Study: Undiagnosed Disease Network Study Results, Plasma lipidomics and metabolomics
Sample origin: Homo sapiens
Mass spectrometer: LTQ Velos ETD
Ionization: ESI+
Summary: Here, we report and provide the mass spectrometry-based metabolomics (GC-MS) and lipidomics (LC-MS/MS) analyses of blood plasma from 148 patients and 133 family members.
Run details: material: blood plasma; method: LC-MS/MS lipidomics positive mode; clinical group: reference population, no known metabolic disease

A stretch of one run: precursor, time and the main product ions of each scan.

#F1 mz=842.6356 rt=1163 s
ABUNDANT (above 30% of base peak) at m/z 659.4995 / 184.0724 / 146.9816.
LESS ABUNDANT (10-30%) at m/z 783.4927 / 637.5184.
LOW ABUNDANCE (below 10%) at m/z 455.2487.

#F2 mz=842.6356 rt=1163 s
ABUNDANT (above 30% of base peak) at m/z 783.6040.
LESS ABUNDANT (10-30%) at m/z 784.7962 / 659.5688.

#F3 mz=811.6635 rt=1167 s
ABUNDANT (above 30% of base peak) at m/z 184.0548.
LESS ABUNDANT (10-30%) at m/z 753.7231 / 185.0712.
LOW ABUNDANCE (below 10%) at m/z 186.0902.

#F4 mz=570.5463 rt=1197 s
ABUNDANT (above 30% of base peak) at m/z 272.2879 / 225.1833.
LESS ABUNDANT (10-30%) at m/z 553.5204 / 496.5430 / 328.3441 / 254.2759.
LOW ABUNDANCE (below 10%) at m/z 552.4322 / 311.3370 / 137.1174 / 135.0659.

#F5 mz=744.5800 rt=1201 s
ABUNDANT (above 30% of base peak) at m/z 184.0759.
LESS ABUNDANT (10-30%) at m/z 185.0458.
LOW ABUNDANCE (below 10%) at m/z 503.4141 / 186.0471.

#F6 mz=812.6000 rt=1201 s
ABUNDANT (above 30% of base peak) at m/z 184.0858.
LESS ABUNDANT (10-30%) at m/z 752.5552 / 185.0264.
LOW ABUNDANCE (below 10%) at m/z 753.5305.

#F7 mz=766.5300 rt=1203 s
ABUNDANT (above 30% of base peak) at m/z 625.5185 / 184.0732.
LESS ABUNDANT (10-30%) at m/z 707.4903 / 706.4866 / 146.9818.
LOW ABUNDANCE (below 10%) at m/z 341.3049.

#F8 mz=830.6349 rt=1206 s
ABUNDANT (above 30% of base peak) at m/z 647.5604 / 184.0732.
LESS ABUNDANT (10-30%) at m/z 771.5512 / 146.9816.
LOW ABUNDANCE (below 10%) at m/z 647.4288 / 646.5461 / 185.0768 / 125.0002.

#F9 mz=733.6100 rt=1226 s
ABUNDANT (above 30% of base peak) at m/z 184.0730.
LESS ABUNDANT (10-30%) at m/z 186.0773 / 185.0767.

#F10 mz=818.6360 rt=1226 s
ABUNDANT (above 30% of base peak) at m/z 760.6299.
LESS ABUNDANT (10-30%) at m/z 759.6454 / 184.0539.
LOW ABUNDANCE (below 10%) at m/z 690.2828.

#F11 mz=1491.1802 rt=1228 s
ABUNDANT (above 30% of base peak) at m/z 943.6993 / 760.6688 / 731.6654.
LOW ABUNDANCE (below 10%) at m/z 774.6726.

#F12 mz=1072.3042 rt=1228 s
ABUNDANT (above 30% of base peak) at m/z 1038.2397 / 355.1796.
LESS ABUNDANT (10-30%) at m/z 504.1411 / 503.2078 / 430.0843 / 429.1410 / 371.1926 / 356.1608 / 281.0598.
LOW ABUNDANCE (below 10%) at m/z 1036.7314 / 800.1678 / 577.3765 / 446.1961 / 445.3096 / 372.1711 / 342.1072 / 341.0126.

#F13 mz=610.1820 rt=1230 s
ABUNDANT (above 30% of base peak) at m/z 355.0697.
LESS ABUNDANT (10-30%) at m/z 415.0363 / 400.9844 / 299.0615 / 285.0093 / 281.0508 / 239.0947 / 221.0843 / 149.0448.
LOW ABUNDANCE (below 10%) at m/z 418.9950 / 344.9761 / 266.9991.

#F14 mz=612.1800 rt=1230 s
ABUNDANT (above 30% of base peak) at m/z 357.0679 / 356.0708 / 355.0700 / 221.0845.
LESS ABUNDANT (10-30%) at m/z 417.0348 / 402.9825 / 301.0587 / 299.0616 / 287.0067 / 286.0099 / 285.0095 / 283.0480 / 281.0509 / 239.0948 / 223.0807 / 222.0848 / 149.0449.
LOW ABUNDANCE (below 10%) at m/z 401.9845.

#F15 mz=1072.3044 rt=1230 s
ABUNDANT (above 30% of base peak) at m/z 1037.5449 / 1036.8917 / 503.2155 / 429.1290 / 355.1089 / 281.1252.
LESS ABUNDANT (10-30%) at m/z 1035.6206 / 577.2731 / 445.1026 / 371.1026 / 341.0535.
LOW ABUNDANCE (below 10%) at m/z 1021.4261 / 1020.8059 / 815.3055 / 799.1846 / 725.3582 / 519.2020 / 267.0312.

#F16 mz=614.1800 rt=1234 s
ABUNDANT (above 30% of base peak) at m/z 359.0651 / 358.0675 / 357.0672 / 356.0697.
LESS ABUNDANT (10-30%) at m/z 404.9804 / 402.9818 / 355.0694 / 301.0585 / 288.0062 / 287.0062 / 286.0094 / 285.0093 / 283.0477 / 223.0806 / 222.0845 / 221.0842 / 151.0415 / 149.0446.

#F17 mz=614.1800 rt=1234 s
ABUNDANT (above 30% of base peak) at m/z 359.0999 / 358.1051 / 357.1094.
LESS ABUNDANT (10-30%) at m/z 581.1424 / 356.1273 / 355.0970.
LOW ABUNDANCE (below 10%) at m/z 597.2025 / 375.1076 / 373.2080 / 283.0732.

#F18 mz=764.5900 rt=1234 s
ABUNDANT (above 30% of base peak) at m/z 186.0774 / 185.0767 / 184.0730.
LESS ABUNDANT (10-30%) at m/z 187.0808.

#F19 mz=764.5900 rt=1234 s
ABUNDANT (above 30% of base peak) at m/z 186.0336 / 185.0204 / 184.0393.
LESS ABUNDANT (10-30%) at m/z 187.1341.

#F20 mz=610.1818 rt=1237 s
ABUNDANT (above 30% of base peak) at m/z 355.0696.
LESS ABUNDANT (10-30%) at m/z 400.9843 / 299.0614 / 285.0092 / 281.0507 / 239.0946 / 221.0842 / 149.0448.
LOW ABUNDANCE (below 10%) at m/z 418.9947 / 415.0362 / 266.9989.

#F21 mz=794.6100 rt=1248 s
ABUNDANT (above 30% of base peak) at m/z 653.6431 / 652.7025 / 184.0793.
LESS ABUNDANT (10-30%) at m/z 651.7610.
LOW ABUNDANCE (below 10%) at m/z 734.6959.

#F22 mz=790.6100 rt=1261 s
ABUNDANT (above 30% of base peak) at m/z 186.0776 / 185.0768 / 184.0732.
LOW ABUNDANCE (below 10%) at m/z 187.0809.

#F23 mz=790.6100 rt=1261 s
ABUNDANT (above 30% of base peak) at m/z 186.0809 / 185.0859 / 184.0785.
LOW ABUNDANCE (below 10%) at m/z 187.0528.

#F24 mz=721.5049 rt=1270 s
ABUNDANT (above 30% of base peak) at m/z 184.0428.
LESS ABUNDANT (10-30%) at m/z 597.6294 / 185.1529.
LOW ABUNDANCE (below 10%) at m/z 703.8007 / 663.6212 / 661.5895 / 580.7176 / 469.4697.

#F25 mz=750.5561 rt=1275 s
ABUNDANT (above 30% of base peak) at m/z 626.6682 / 625.6176 / 184.0460.
LESS ABUNDANT (10-30%) at m/z 390.3835 / 185.0865.
LOW ABUNDANCE (below 10%) at m/z 663.6465 / 392.4160 / 387.2900 / 364.4083.

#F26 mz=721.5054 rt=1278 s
ABUNDANT (above 30% of base peak) at m/z 184.0732.
LESS ABUNDANT (10-30%) at m/z 186.0775 / 185.0769.

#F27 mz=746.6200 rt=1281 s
ABUNDANT (above 30% of base peak) at m/z 605.6451 / 184.0512.
LESS ABUNDANT (10-30%) at m/z 728.7218 / 604.6693 / 185.0441.
LOW ABUNDANCE (below 10%) at m/z 603.6050.

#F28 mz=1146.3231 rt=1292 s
ABUNDANT (above 30% of base peak) at m/z 1112.4390 / 1111.6903 / 429.0683.
LESS ABUNDANT (10-30%) at m/z 1003.8014 / 773.7225 / 747.1523 / 503.0933 / 430.1275 / 372.4344 / 342.1497.
LOW ABUNDANCE (below 10%) at m/z 1131.9528 / 1032.0142 / 965.4337 / 874.3425 / 594.4904 / 532.3147 / 446.0919 / 285.1467.

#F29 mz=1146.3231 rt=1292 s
ABUNDANT (above 30% of base peak) at m/z 1111.3433 / 1110.0172 / 429.1479 / 355.1093.
LESS ABUNDANT (10-30%) at m/z 1095.2589 / 799.2821 / 785.7949 / 577.0951 / 503.1130 / 341.0454.
LOW ABUNDANCE (below 10%) at m/z 1128.1123 / 1108.5660 / 1038.7112 / 992.8464 / 841.7589 / 651.0849 / 344.9655 / 281.1924.

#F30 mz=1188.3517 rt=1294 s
ABUNDANT (above 30% of base peak) at m/z 1167.5557 / 1131.8722 / 1115.9498 / 1046.9198 / 828.9506 / 803.8054 / 791.5955 / 782.9158 / 599.4551.
LESS ABUNDANT (10-30%) at m/z 986.2565 / 943.6230 / 850.6965 / 769.7596 / 754.5371 / 746.7902 / 528.6128 / 377.7028.
LOW ABUNDANCE (below 10%) at m/z 1172.1304.

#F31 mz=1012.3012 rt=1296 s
ABUNDANT (above 30% of base peak) at m/z 963.3795 / 962.6026 / 503.2000 / 429.1138 / 355.1320.
LESS ABUNDANT (10-30%) at m/z 977.4662 / 445.1711 / 371.1472 / 341.1167 / 281.0277.
LOW ABUNDANCE (below 10%) at m/z 976.5997 / 961.3793 / 947.0287 / 725.3347 / 519.2752 / 299.1826 / 285.0364 / 267.0890.

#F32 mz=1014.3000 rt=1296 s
ABUNDANT (above 30% of base peak) at m/z 965.3270 / 505.2500 / 429.1803.
LESS ABUNDANT (10-30%) at m/z 979.4452 / 964.1619 / 504.1741 / 503.0550 / 431.2024 / 430.2410 / 357.1681 / 355.2603 / 281.1742.
LOW ABUNDANCE (below 10%) at m/z 978.4946 / 963.2524 / 447.2422 / 445.1252 / 356.2009 / 283.2154.

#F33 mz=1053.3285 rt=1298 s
ABUNDANT (above 30% of base peak) at m/z 1036.0197 / 1035.3452 / 1022.9777 / 1017.8743 / 1010.0487 / 993.5295 / 965.0553 / 934.8856 / 905.7988 / 899.7245 / 891.3314 / 886.7337 / 863.8005 / 821.8693 / 819.6998 / 477.1162 / 442.8336 / 311.3811.

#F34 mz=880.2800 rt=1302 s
ABUNDANT (above 30% of base peak) at m/z 237.0791.
LESS ABUNDANT (10-30%) at m/z 239.0758 / 238.0797.
LOW ABUNDANCE (below 10%) at m/z 311.0981 / 163.0605.

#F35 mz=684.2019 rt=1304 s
ABUNDANT (above 30% of base peak) at m/z 429.0886 / 359.0281 / 355.0699 / 341.0178 / 225.0429 / 221.0844 / 149.0449.
LESS ABUNDANT (10-30%) at m/z 400.9847 / 299.0615 / 285.0094 / 281.0508 / 239.0948.
LOW ABUNDANCE (below 10%) at m/z 475.0032 / 418.9954 / 266.9991 / 223.0635 / 207.0323 / 147.0656.

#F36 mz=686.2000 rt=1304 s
ABUNDANT (above 30% of base peak) at m/z 431.0868 / 361.0261 / 360.0285 / 359.0282 / 357.0675 / 356.0708 / 355.0699 / 343.0157 / 342.0181 / 341.0177 / 285.0094 / 225.0430 / 221.0844 / 149.0449.
LESS ABUNDANT (10-30%) at m/z 430.0892 / 429.0886 / 239.0948 / 223.0794.

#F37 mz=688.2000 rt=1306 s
ABUNDANT (above 30% of base peak) at m/z 431.0865 / 363.0235 / 362.0265 / 361.0259 / 360.0288 / 359.0316 / 358.0673 / 357.0672 / 356.0705 / 345.0135 / 344.0158 / 343.0153 / 342.0175 / 341.0171 / 225.0432 / 223.0802 / 221.0842 / 149.0447.

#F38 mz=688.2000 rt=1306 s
ABUNDANT (above 30% of base peak) at m/z 433.0911 / 432.0735 / 431.0955.
LESS ABUNDANT (10-30%) at m/z 430.1357 / 429.1200 / 358.0837 / 357.1328 / 343.0259.
LOW ABUNDANCE (below 10%) at m/z 359.1558 / 356.1011 / 355.0896 / 345.0620 / 344.0659 / 342.0984.

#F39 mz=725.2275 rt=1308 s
ABUNDANT (above 30% of base peak) at m/z 682.6133 / 681.6088.
LOW ABUNDANCE (below 10%) at m/z 601.7038 / 544.6821 / 386.3967.

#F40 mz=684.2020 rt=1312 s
ABUNDANT (above 30% of base peak) at m/z 429.0884 / 359.0280 / 355.0697 / 341.0176 / 225.0429 / 221.0843 / 149.0448.
LESS ABUNDANT (10-30%) at m/z 400.9844 / 299.0613 / 285.0094 / 281.0506 / 239.0947.
LOW ABUNDANCE (below 10%) at m/z 475.0028 / 418.9950 / 266.9988 / 223.0635 / 207.0322 / 147.0655.

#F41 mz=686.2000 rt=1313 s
ABUNDANT (above 30% of base peak) at m/z 431.0869 / 361.0256 / 360.0277 / 359.0276 / 357.0667 / 356.0701 / 355.0695 / 343.0152 / 342.0172 / 341.0172 / 285.0089 / 225.0427 / 221.0841 / 149.0446.
LESS ABUNDANT (10-30%) at m/z 429.0882 / 281.0514 / 239.0941 / 223.0797.

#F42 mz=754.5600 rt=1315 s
ABUNDANT (above 30% of base peak) at m/z 736.6503 / 394.3143 / 393.3055 / 392.3444.
LESS ABUNDANT (10-30%) at m/z 735.6689 / 363.3081 / 362.3042 / 361.2865.

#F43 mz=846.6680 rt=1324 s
ABUNDANT (above 30% of base peak) at m/z 788.7405.
LESS ABUNDANT (10-30%) at m/z 787.7274 / 661.6940 / 184.0918.

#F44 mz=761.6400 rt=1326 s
ABUNDANT (above 30% of base peak) at m/z 184.0682.
LESS ABUNDANT (10-30%) at m/z 743.7081 / 185.0486.
LOW ABUNDANCE (below 10%) at m/z 742.6580 / 186.0505.

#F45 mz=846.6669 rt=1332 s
ABUNDANT (above 30% of base peak) at m/z 788.7877 / 787.6344.
LESS ABUNDANT (10-30%) at m/z 661.7830.
LOW ABUNDANCE (below 10%) at m/z 816.5068.

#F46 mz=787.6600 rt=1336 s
ABUNDANT (above 30% of base peak) at m/z 184.0634.
LESS ABUNDANT (10-30%) at m/z 769.7973 / 185.0737.
LOW ABUNDANCE (below 10%) at m/z 768.7825 / 186.0590.

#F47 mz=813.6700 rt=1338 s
ABUNDANT (above 30% of base peak) at m/z 184.0948.
LESS ABUNDANT (10-30%) at m/z 795.7393 / 794.7911 / 185.0681.

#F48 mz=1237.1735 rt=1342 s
ABUNDANT (above 30% of base peak) at m/z 1221.2258 / 1203.1718 / 1189.0448 / 1131.0977.
LESS ABUNDANT (10-30%) at m/z 1220.2516 / 1205.0646 / 1129.9719 / 1115.0483 / 1101.0548 / 832.7781.
LOW ABUNDANCE (below 10%) at m/z 1228.8220 / 1222.2897 / 1202.5024 / 1100.0873 / 1027.0215 / 923.6659 / 831.9987 / 831.0602.

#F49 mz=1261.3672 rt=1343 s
ABUNDANT (above 30% of base peak) at m/z 1195.2106 / 1173.1400.
LESS ABUNDANT (10-30%) at m/z 1243.5442 / 1238.1981 / 1203.0469 / 1178.7002 / 1099.3201 / 1012.1270 / 922.9937 / 916.6749 / 862.9629 / 849.6994 / 834.0754 / 818.9410 / 807.8254 / 659.5196 / 629.4878 / 609.5123.

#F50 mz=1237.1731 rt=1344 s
ABUNDANT (above 30% of base peak) at m/z 1220.1982 / 1202.1853 / 1188.0532 / 1129.9991.
LESS ABUNDANT (10-30%) at m/z 1219.4507 / 1204.2280 / 1114.2445 / 1113.6165 / 1100.0963 / 1099.4133 / 831.4098.
LOW ABUNDANCE (below 10%) at m/z 1203.5648 / 1130.6597 / 923.5643 / 922.7845 / 844.9576 / 832.3389 / 830.5936.

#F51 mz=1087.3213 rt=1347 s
ABUNDANT (above 30% of base peak) at m/z 1053.4579 / 1039.4583 / 1038.7258 / 355.0960.
LESS ABUNDANT (10-30%) at m/z 1037.3868 / 578.2483 / 505.1572 / 504.0201 / 503.0380 / 431.0855 / 430.2427 / 429.1425 / 357.0795 / 356.0303 / 281.0247.
LOW ABUNDANCE (below 10%) at m/z 579.2712 / 371.1447 / 282.1411.

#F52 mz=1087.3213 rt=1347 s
ABUNDANT (above 30% of base peak) at m/z 1038.4292 / 1037.6700 / 504.1786 / 503.3421 / 429.1271 / 356.0835 / 355.1303.
LESS ABUNDANT (10-30%) at m/z 1052.5378 / 1036.4397 / 577.1211 / 445.2766 / 430.1378 / 371.1341 / 341.1512 / 281.0225.
LOW ABUNDANCE (below 10%) at m/z 1051.8627 / 800.1605 / 578.2075.

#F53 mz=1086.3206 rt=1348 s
ABUNDANT (above 30% of base peak) at m/z 1037.1526 / 503.0834 / 429.1090 / 355.0408.
LESS ABUNDANT (10-30%) at m/z 1051.4819 / 1050.8527 / 577.1854 / 340.9827 / 280.9868.
LOW ABUNDANCE (below 10%) at m/z 1070.2577 / 1035.9384 / 982.2906 / 799.2334 / 519.1066 / 445.0843 / 371.1548 / 267.0767.

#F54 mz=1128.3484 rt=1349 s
ABUNDANT (above 30% of base peak) at m/z 1111.0486 / 1097.0287 / 1094.1309 / 1044.7046 / 1041.2306 / 967.9893 / 967.1286 / 874.7155 / 863.2290 / 833.7238 / 808.0350.
LESS ABUNDANT (10-30%) at m/z 1069.5927 / 1035.4791 / 1030.0426 / 993.7975 / 886.0403 / 821.8796 / 782.4556.

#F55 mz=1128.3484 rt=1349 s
ABUNDANT (above 30% of base peak) at m/z 1110.1614 / 1069.5200 / 1048.0179 / 1040.2971 / 1030.0614 / 1029.1791 / 896.0872 / 856.0967 / 849.0115 / 819.2706 / 814.7908 / 808.8868 / 807.7786 / 637.7147.
LESS ABUNDANT (10-30%) at m/z 1010.5530 / 966.3710 / 843.7944 / 369.4399.

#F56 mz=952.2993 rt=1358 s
ABUNDANT (above 30% of base peak) at m/z 903.3581.
LESS ABUNDANT (10-30%) at m/z 902.5164 / 237.0956.
LOW ABUNDANCE (below 10%) at m/z 681.2469.

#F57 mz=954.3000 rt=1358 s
ABUNDANT (above 30% of base peak) at m/z 237.0790.
LESS ABUNDANT (10-30%) at m/z 239.0757 / 238.0797.
LOW ABUNDANCE (below 10%) at m/z 311.0983 / 223.0635 / 163.0603.

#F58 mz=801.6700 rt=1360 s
ABUNDANT (above 30% of base peak) at m/z 184.0939.
LESS ABUNDANT (10-30%) at m/z 782.8177 / 185.0775.
LOW ABUNDANCE (below 10%) at m/z 783.8421.

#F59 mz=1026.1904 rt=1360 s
ABUNDANT (above 30% of base peak) at m/z 728.9222 / 594.9361 / 534.9692 / 460.9505 / 221.0840 / 149.0447.
LESS ABUNDANT (10-30%) at m/z 742.9725 / 668.9554 / 654.9031 / 608.9861 / 400.9844 / 341.0171 / 299.0614 / 281.0499 / 239.0948 / 225.0428 / 167.0549 / 147.0655.

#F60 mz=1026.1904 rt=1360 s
ABUNDANT (above 30% of base peak) at m/z 993.1435.
LESS ABUNDANT (10-30%) at m/z 1009.0721 / 905.1083.

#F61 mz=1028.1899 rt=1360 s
ABUNDANT (above 30% of base peak) at m/z 995.2644.
LESS ABUNDANT (10-30%) at m/z 1011.0840 / 994.5590 / 907.1885.

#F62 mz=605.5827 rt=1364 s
ABUNDANT (above 30% of base peak) at m/z 588.5707 / 570.5942 / 346.3786 / 299.2820.
LOW ABUNDANCE (below 10%) at m/z 586.6718.

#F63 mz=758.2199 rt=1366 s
ABUNDANT (above 30% of base peak) at m/z 415.0363 / 359.0281 / 355.0698 / 341.0177 / 299.0615 / 281.0508 / 225.0428 / 221.0844 / 149.0448.
LESS ABUNDANT (10-30%) at m/z 429.0886 / 344.9763 / 326.9655 / 285.0093 / 239.0947 / 184.0732 / 167.0553 / 147.0656.
LOW ABUNDANCE (below 10%) at m/z 475.0035.

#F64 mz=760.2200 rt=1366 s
ABUNDANT (above 30% of base peak) at m/z 417.0343 / 415.0356 / 361.0253 / 359.0277 / 357.0670 / 355.0692 / 343.0154 / 341.0172 / 301.0582 / 300.0616 / 299.0611 / 283.0477 / 282.0508 / 281.0505 / 225.0426 / 221.0841 / 184.0730 / 149.0446.

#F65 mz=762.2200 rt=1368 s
ABUNDANT (above 30% of base peak) at m/z 417.0348 / 362.0260 / 361.0259 / 357.0672 / 343.0152 / 342.0181 / 301.0589 / 300.0620 / 299.0615 / 283.0480 / 282.0511 / 281.0508 / 225.0432 / 223.0806 / 221.0841 / 184.0732 / 151.0414 / 149.0448.

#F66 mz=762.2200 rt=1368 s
ABUNDANT (above 30% of base peak) at m/z 507.0985 / 506.1370 / 505.1542 / 433.0978 / 432.1040 / 431.1196 / 283.0592 / 282.1796 / 281.0324.
LESS ABUNDANT (10-30%) at m/z 638.6656 / 504.2008 / 430.0855 / 429.0955 / 343.0048 / 301.0433 / 299.0160 / 285.1262 / 283.9957.

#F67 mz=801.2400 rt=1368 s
ABUNDANT (above 30% of base peak) at m/z 184.0711.
LESS ABUNDANT (10-30%) at m/z 782.7805 / 185.0649.
LOW ABUNDANCE (below 10%) at m/z 783.7834.

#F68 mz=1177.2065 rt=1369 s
ABUNDANT (above 30% of base peak) at m/z 1143.1359 / 1129.2665 / 1041.2175.
LESS ABUNDANT (10-30%) at m/z 1161.2455 / 1071.1642.
LOW ABUNDANCE (below 10%) at m/z 1145.2129 / 1127.9469 / 1055.3257 / 1040.3760 / 967.2094 / 792.4800.

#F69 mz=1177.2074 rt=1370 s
ABUNDANT (above 30% of base peak) at m/z 1142.3094 / 1128.4943 / 1040.2898.
LESS ABUNDANT (10-30%) at m/z 1160.2428 / 1144.3186 / 1141.2294 / 1127.8329 / 1070.1244 / 1054.2993 / 1039.2411 / 966.2253 / 952.1366.
LOW ABUNDANCE (below 10%) at m/z 1129.7113 / 965.4600.

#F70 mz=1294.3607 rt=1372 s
ABUNDANT (above 30% of base peak) at m/z 1260.4641 / 429.1567.
LESS ABUNDANT (10-30%) at m/z 1259.7981 / 1258.7017 / 577.1439 / 504.2419 / 503.1158 / 430.2821 / 355.0022.
LOW ABUNDANCE (below 10%) at m/z 1244.4738 / 889.5335 / 519.1169 / 446.1906 / 371.1312 / 360.0936 / 356.0313 / 340.8652 / 281.1078.

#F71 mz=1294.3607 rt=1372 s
ABUNDANT (above 30% of base peak) at m/z 1259.3599 / 429.0795 / 355.0990.
LESS ABUNDANT (10-30%) at m/z 1258.4381 / 1257.2887 / 576.9535 / 503.2312 / 341.1199 / 281.1381.
LOW ABUNDANCE (below 10%) at m/z 1242.3199 / 1235.7994 / 1182.0001 / 1176.3438 / 982.9964 / 970.6778 / 651.2704 / 371.2135 / 325.0518.

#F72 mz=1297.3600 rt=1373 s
ABUNDANT (above 30% of base peak) at m/z 1262.3597 / 1261.5524.
LESS ABUNDANT (10-30%) at m/z 506.1406 / 505.0749 / 431.1614 / 430.1339 / 429.1662 / 357.2250 / 356.1100 / 355.1428.
LOW ABUNDANCE (below 10%) at m/z 1260.2147 / 520.1550 / 504.2311 / 371.2550 / 341.1162 / 327.0604 / 326.1823 / 280.9531.

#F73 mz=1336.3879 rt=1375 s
ABUNDANT (above 30% of base peak) at m/z 1319.1926 / 1300.0225 / 1248.2166 / 1174.1486 / 1161.6841 / 1132.9431 / 970.7912 / 946.5217 / 897.9214 / 837.7458 / 823.0582 / 821.4424 / 798.2438 / 795.3820 / 794.4931 / 605.2172 / 470.2316.
LESS ABUNDANT (10-30%) at m/z 878.0052.

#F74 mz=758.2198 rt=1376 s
ABUNDANT (above 30% of base peak) at m/z 415.0359 / 359.0279 / 355.0695 / 341.0173 / 299.0612 / 281.0505 / 225.0426 / 221.0841 / 184.0730 / 149.0447.
LESS ABUNDANT (10-30%) at m/z 429.0879 / 344.9760 / 326.9651 / 285.0090 / 239.0945 / 167.0551 / 147.0656.
LOW ABUNDANCE (below 10%) at m/z 207.0315.
